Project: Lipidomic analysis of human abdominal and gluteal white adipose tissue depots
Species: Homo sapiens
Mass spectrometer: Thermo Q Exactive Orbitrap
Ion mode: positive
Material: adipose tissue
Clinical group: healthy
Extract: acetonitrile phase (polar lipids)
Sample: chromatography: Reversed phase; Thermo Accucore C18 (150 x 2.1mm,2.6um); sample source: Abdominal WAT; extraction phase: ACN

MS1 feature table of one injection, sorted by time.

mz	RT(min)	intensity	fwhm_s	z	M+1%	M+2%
790.6938	17.51	3.0e5	38	1	55	25
869.7239	17.51	5.0e4	11	-	-	-
746.5644	17.51	4.8e4	30	-	-	-
795.6493	17.55	2.3e5	32	1	57	-
429.3737	17.55	5.8e4	19	-	-	-
267.1586	17.55	4.7e4	27	-	-	-
764.6779	17.60	4.8e5	27	1	51	17
769.6334	17.60	4.6e5	24	1	48	14
712.6466	17.60	3.3e5	22	1	49	-
717.6019	17.60	3.0e5	16	1	44	-
356.3894	17.60	5.6e4	105	-	-	-
429.8445	17.60	4.6e4	35	-	-	-
821.6649	17.65	1.9e5	24	1	59	27
890.7821	17.65	8.9e4	316	-	-	-
785.6088	17.65	7.7e4	16	-	-	-
427.2463	17.65	5.9e4	168	-	-	-
298.2463	17.65	5.3e4	96	-	-	-
356.9103	17.65	5.1e4	53	-	-	-
852.7993	17.65	5.1e4	35	-	-	-
818.7199	17.69	5.9e4	22	-	-	-
459.3032	17.73	5.9e4	158	-	-	-
531.4093	17.78	5.9e4	48	-	-	-
699.7980	17.78	4.3e4	13	-	-	-
731.6178	17.82	7.9e4	29	-	-	-
358.1512	17.82	7.3e4	698	-	-	-
659.4837	17.82	5.3e4	56	-	-	-
773.5475	17.82	4.9e4	56	-	-	-
615.9591	17.82	4.6e4	40	-	-	-
1129.3196	17.87	5.5e5	11	1	103	70
1128.3189	17.87	4.9e5	11	-	-	-
726.6622	17.87	9.2e4	35	-	-	-
868.7431	17.87	7.2e4	11	-	-	-
450.3584	17.87	4.2e4	16	-	-	-
842.7261	17.91	1.2e5	27	-	-	-
847.6784	17.91	9.6e4	24	-	-	-
643.8359	17.96	5.4e4	27	-	-	-
761.2220	17.96	4.4e4	35	-	-	-
752.6777	18.00	1.1e5	37	-	-	-
757.6332	18.00	1.1e5	37	-	-	-
878.7452	18.00	5.9e4	99	-	-	-
899.7112	18.05	7.2e4	16	-	-	-
635.8812	18.05	4.5e4	45	-	-	-
518.4338	18.05	4.4e4	16	-	-	-
504.3214	18.09	5.4e4	40	-	-	-
481.2850	18.09	4.6e4	27	-	-	-
432.9194	18.09	4.4e4	19	-	-	-
578.3750	18.13	5.4e4	43	-	-	-
619.3534	18.13	4.8e4	37	-	-	-
429.8444	18.18	5.1e4	24	-	-	-
698.5947	18.18	4.7e4	96	-	-	-
753.6809	18.22	6.1e4	27	-	-	-
476.3079	18.22	4.6e4	40	-	-	-
328.2569	18.22	4.5e4	19	-	-	-
392.2656	18.22	4.4e4	13	-	-	-
409.2725	18.22	4.1e4	16	-	-	-
868.7416	18.27	5.6e4	19	-	-	-
426.2189	18.27	4.9e4	29	-	-	-
311.1272	18.27	4.6e4	21	-	-	-
778.6936	18.31	1.3e5	37	1	52	-
783.6494	18.31	1.2e5	37	1	47	-
415.1067	18.31	4.9e4	80	-	-	-
553.4610	18.36	6.5e4	183	-	-	-
371.8853	18.36	4.7e4	112	-	-	-
659.5152	18.36	4.6e4	56	-	-	-
390.3224	18.36	4.4e4	24	-	-	-
804.7103	18.40	8.8e4	27	-	-	-
809.6648	18.40	7.5e4	32	-	-	-
255.1961	18.40	5.3e4	88	-	-	-
531.4093	18.40	4.7e4	24	-	-	-
319.2254	18.40	4.3e4	53	-	-	-
454.8668	18.40	4.3e4	27	-	-	-
429.3739	18.49	6.8e4	13	-	-	-
896.7980	18.49	5.5e4	102	-	-	-
479.1075	18.53	5.1e4	35	-	-	-
270.2148	18.58	5.4e4	40	-	-	-
839.6541	18.62	1.9e5	19	1	56	-
787.6236	18.62	1.4e5	16	-	-	-
400.8284	18.62	4.9e4	24	-	-	-
922.7716	18.67	8.8e4	27	1	64	-
421.8895	18.67	4.5e4	106	-	-	-
813.6392	18.71	2.0e5	29	1	44	-
865.6708	18.71	1.2e5	29	-	-	-
927.7282	18.71	6.6e4	27	-	-	-
478.1795	18.71	5.8e4	91	-	-	-
532.4405	18.71	5.3e4	29	-	-	-
670.5634	18.71	5.2e4	106	-	-	-
740.6778	18.76	6.0e5	16	1	48	14
844.7408	18.76	5.8e5	35	1	56	24
849.6960	18.76	4.6e5	35	1	59	19
745.6332	18.76	4.6e5	16	1	52	-
877.7183	18.76	7.6e4	11	-	-	-
372.0668	18.76	5.2e4	99	-	-	-
335.2211	18.76	5.2e4	21	-	-	-
299.2223	18.76	5.1e4	214	-	-	-
261.0775	18.76	4.9e4	27	-	-	-
504.3212	18.80	5.9e4	37	-	-	-
460.2937	18.80	4.9e4	53	-	-	-
866.6740	18.84	6.8e4	27	-	-	-
575.1263	18.84	5.5e4	88	-	-	-
601.5241	18.84	5.0e4	125	-	-	-
896.7705	18.93	4.7e5	19	1	63	21
901.7275	18.93	4.3e5	19	1	64	22
917.7017	18.93	1.0e5	19	1	51	-
880.7611	18.93	5.2e4	96	-	-	-
282.2798	18.93	4.4e4	32	-	-	-
396.9077	18.98	5.8e4	230	-	-	-
255.9786	18.98	5.5e4	139	-	-	-
432.9194	18.98	4.5e4	27	-	-	-
870.7571	19.07	4.5e5	35	1	69	22
875.7117	19.07	4.3e5	16	1	54	-
891.6855	19.07	1.0e5	29	-	-	-
551.5045	19.07	5.5e4	157	-	-	-
269.1753	19.07	4.6e4	24	-	-	-
786.6676	19.11	1.3e5	40	-	-	-
464.8954	19.11	7.2e4	764	-	-	-
619.3534	19.11	4.8e4	27	-	-	-
780.7091	19.15	2.8e5	40	-	-	-
363.2939	19.15	4.8e4	19	-	-	-
497.8318	19.15	4.3e4	19	-	-	-
311.1272	19.15	4.3e4	16	-	-	-
1142.3709	19.20	2.8e5	11	1	105	-
832.7409	19.20	1.2e5	43	-	-	-
761.5891	19.20	5.0e4	32	-	-	-
588.5537	19.20	4.1e4	16	-	-	-
553.4608	19.24	6.2e4	56	-	-	-
409.2726	19.24	5.0e4	37	-	-	-
531.4093	19.29	5.7e4	48	-	-	-
426.8429	19.29	5.2e4	27	-	-	-
476.9065	19.29	5.1e4	16	-	-	-
754.6931	19.33	1.7e5	16	1	56	-
759.6485	19.33	1.5e5	37	1	56	-
837.6943	19.33	1.1e5	53	1	60	-
483.3425	19.33	6.1e4	16	-	-	-
582.8634	19.33	5.6e4	27	-	-	-
785.6645	19.38	2.4e5	43	-	-	-
833.7442	19.38	8.4e4	35	-	-	-
470.3336	19.38	5.4e4	88	-	-	-
267.1583	19.38	5.3e4	93	-	-	-
781.7123	19.42	1.5e5	40	-	-	-
400.8284	19.42	4.9e4	32	-	-	-
806.7250	19.47	2.8e5	43	1	62	-
811.6805	19.47	2.4e5	40	1	57	-
922.7881	19.47	1.2e5	19	-	-	-
858.7574	19.47	6.5e4	37	-	-	-
950.8038	19.47	6.1e4	13	-	-	-
648.4640	19.47	5.5e4	32	-	-	-
659.5155	19.47	4.9e4	37	-	-	-
391.3419	19.47	4.2e4	21	-	-	-
927.7434	19.51	8.7e4	27	-	-	-
584.5260	19.51	6.0e4	109	-	-	-
291.1950	19.51	5.6e4	257	-	-	-
415.1064	19.60	4.8e4	11	-	-	-
841.6691	19.64	3.8e5	29	1	55	-
924.7894	19.64	8.4e4	32	-	-	-
929.7427	19.64	7.0e4	11	-	-	-
261.0774	19.64	6.1e4	21	-	-	-
283.2267	19.64	6.0e4	168	-	-	-
402.3585	19.69	6.1e4	75	-	-	-
637.4692	19.69	5.8e4	21	-	-	-
532.8831	19.69	5.7e4	246	-	-	-
457.2751	19.69	5.7e4	157	-	-	-
877.8039	19.69	4.9e4	13	-	-	-
867.6849	19.73	5.8e5	16	1	63	24
919.7166	19.73	3.5e5	19	1	64	-
815.6539	19.73	3.3e5	16	1	66	-
875.7848	19.73	1.7e5	29	-	-	-
683.6015	19.73	1.3e5	16	1	59	-
728.6597	19.73	1.2e5	11	-	-	-
926.8204	19.73	1.2e5	16	1	70	-
721.5541	19.73	1.1e5	11	-	-	-
261.0929	19.73	6.7e4	117	-	-	-
476.3308	19.73	6.3e4	117	-	-	-
659.4829	19.73	5.6e4	43	-	-	-
445.6373	19.73	5.4e4	21	-	-	-
299.2222	19.73	5.0e4	27	-	-	-
374.0637	19.73	4.8e4	51	-	-	-
330.2643	19.78	6.1e4	112	-	-	-
370.2956	19.78	5.8e4	90	-	-	-
818.7811	19.78	5.3e4	27	-	-	-
391.3419	19.82	4.9e4	19	-	-	-
532.4402	19.82	4.7e4	37	-	-	-
893.7007	19.86	4.6e5	21	1	61	27
827.7024	19.86	3.5e5	32	1	22	-
408.9195	19.86	7.1e4	776	-	-	-
575.8486	19.86	6.0e4	171	-	-	-
833.2439	19.86	5.4e4	24	-	-	-
789.6387	19.91	9.8e4	13	-	-	-
687.2031	19.91	5.8e4	40	-	-	-
439.3154	19.91	5.1e4	24	-	-	-
319.2252	19.91	4.9e4	29	-	-	-
629.0976	19.91	4.7e4	32	-	-	-
439.1513	19.95	1.3e5	894	-	-	-
925.8059	19.95	7.1e4	11	-	-	-
417.3020	19.95	6.4e4	179	-	-	-
698.5938	20.04	5.7e4	96	-	-	-
402.8252	20.04	5.5e4	19	-	-	-
619.3526	20.04	4.9e4	27	-	-	-
922.7886	20.09	1.0e5	11	-	-	-
852.7989	20.09	5.8e4	106	-	-	-
371.8854	20.09	4.9e4	32	-	-	-
